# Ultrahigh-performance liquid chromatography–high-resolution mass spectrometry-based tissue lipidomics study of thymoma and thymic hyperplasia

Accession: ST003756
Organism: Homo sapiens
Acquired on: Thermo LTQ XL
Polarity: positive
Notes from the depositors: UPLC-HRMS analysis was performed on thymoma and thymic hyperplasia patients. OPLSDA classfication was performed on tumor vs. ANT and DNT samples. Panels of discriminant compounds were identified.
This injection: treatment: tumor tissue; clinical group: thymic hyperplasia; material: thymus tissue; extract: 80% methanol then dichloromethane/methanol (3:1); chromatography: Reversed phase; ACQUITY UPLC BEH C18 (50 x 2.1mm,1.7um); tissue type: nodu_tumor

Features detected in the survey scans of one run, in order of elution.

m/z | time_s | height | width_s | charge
914.609 | 564 | 1.3e4 | 12 | 1
200.024 | 564 | 1.1e4 | 8 | -
812.549 | 564 | 8.0e3 | 15 | 1
604.514 | 564 | 5.8e3 | 13 | 1
745.618 | 565 | 2.4e4 | 16 | 1
834.596 | 565 | 1.5e4 | 17 | 1
766.536 | 565 | 1.1e4 | 10 | 1
815.639 | 565 | 6.7e3 | 10 | -
174.055 | 565 | 4.8e3 | 74 | -
603.511 | 566 | 5.8e3 | 17 | -
780.581 | 566 | 4.8e3 | 19 | -
618.494 | 566 | 4.6e3 | 22 | -
200.018 | 567 | 5.3e3 | 11 | -
384.383 | 567 | 4.7e3 | 10 | -
828.514 | 567 | 4.6e3 | 6 | -
721.644 | 568 | 1.6e4 | 81 | 1
812.559 | 568 | 9.4e3 | 10 | -
105.042 | 568 | 4.4e3 | 19 | -
794.580 | 568 | 4.4e3 | 7 | -
779.577 | 568 | 1.4e4 | 14 | -
384.370 | 568 | 7.5e3 | 13 | -
786.535 | 568 | 6.5e3 | 10 | -
385.342 | 568 | 5.5e3 | 13 | -
769.693 | 568 | 4.8e3 | 63 | -
767.576 | 568 | 4.8e3 | 30 | -
385.360 | 568 | 4.7e3 | 20 | -
429.416 | 569 | 4.6e3 | 11 | -
200.023 | 571 | 9.9e3 | 27 | -
966.390 | 571 | 5.2e3 | 11 | -
778.574 | 572 | 2.3e4 | 17 | -
368.425 | 572 | 5.9e3 | 19 | -
817.575 | 572 | 5.8e3 | 34 | -
429.386 | 572 | 4.5e3 | 33 | -
437.345 | 572 | 4.5e3 | 37 | -
750.550 | 574 | 6.3e3 | 10 | -
797.649 | 574 | 5.9e3 | 12 | 1
808.594 | 575 | 7.7e3 | 11 | -
723.598 | 578 | 5.0e3 | 17 | -
824.614 | 580 | 9.2e3 | 17 | 1
429.392 | 580 | 6.8e3 | 32 | -
738.594 | 581 | 4.4e3 | 7 | -
722.596 | 582 | 2.8e4 | 19 | -
385.360 | 584 | 5.6e3 | 19 | -
384.336 | 585 | 1.8e4 | 27 | -
754.574 | 588 | 9.7e3 | 16 | 1
748.611 | 590 | 3.3e4 | 20 | 1
124.039 | 590 | 4.4e3 | 82 | -
796.642 | 591 | 7.9e3 | 6 | -
385.341 | 591 | 5.3e3 | 13 | -
972.819 | 591 | 5.0e3 | 19 | -
770.636 | 592 | 6.2e3 | 26 | -
589.479 | 593 | 1.6e4 | 17 | -
660.555 | 593 | 1.2e4 | 20 | 1
792.582 | 593 | 7.0e3 | 22 | 1
822.635 | 594 | 1.3e4 | 25 | 1
605.452 | 595 | 9.9e3 | 21 | -
890.609 | 595 | 9.6e3 | 16 | 1
773.607 | 595 | 4.9e3 | 13 | -
740.559 | 595 | 4.6e3 | 15 | -
584.524 | 596 | 2.6e4 | 15 | 1
200.015 | 596 | 6.6e3 | 5 | -
590.482 | 596 | 5.7e3 | 18 | -
770.649 | 596 | 5.1e3 | 11 | 1
794.567 | 597 | 2.1e4 | 13 | 1
524.538 | 597 | 7.6e3 | 15 | -
746.576 | 597 | 5.3e3 | 12 | -
762.601 | 598 | 5.6e3 | 9 | -
384.337 | 601 | 2.0e4 | 25 | 1
338.333 | 601 | 1.1e4 | 17 | 1
429.416 | 601 | 7.3e3 | 34 | -
144.065 | 601 | 5.9e3 | 15 | -
384.357 | 602 | 2.2e4 | 32 | 1
676.526 | 602 | 1.2e4 | 11 | 1
752.526 | 602 | 9.0e3 | 18 | -
406.340 | 602 | 5.1e3 | 41 | -
792.600 | 602 | 4.6e3 | 18 | -
384.317 | 602 | 4.6e3 | 26 | -
800.070 | 603 | 5.5e3 | 54 | -
445.399 | 604 | 7.1e3 | 101 | -
764.638 | 604 | 6.6e3 | 40 | -
753.598 | 604 | 6.5e3 | 13 | -
186.149 | 604 | 4.6e3 | 17 | -
800.615 | 605 | 2.9e4 | 16 | 1
429.495 | 605 | 6.8e3 | 8 | -
836.510 | 605 | 6.1e3 | 17 | 1
848.650 | 606 | 1.1e4 | 17 | -
424.300 | 606 | 6.9e3 | 33 | -
429.373 | 606 | 4.6e3 | 6 | -
767.686 | 607 | 3.8e4 | 26 | -
774.539 | 607 | 2.2e4 | 15 | 1
198.154 | 607 | 1.4e4 | 20 | -
772.574 | 607 | 8.8e3 | 12 | -
384.370 | 607 | 8.2e3 | 41 | -
746.571 | 607 | 6.2e3 | 10 | -
734.547 | 607 | 6.2e3 | 14 | -
790.514 | 607 | 5.3e3 | 8 | -
180.081 | 607 | 5.0e3 | 21 | -
171.067 | 607 | 4.5e3 | 72 | -
719.628 | 607 | 4.4e3 | 31 | -
550.554 | 607 | 1.7e4 | 14 | -
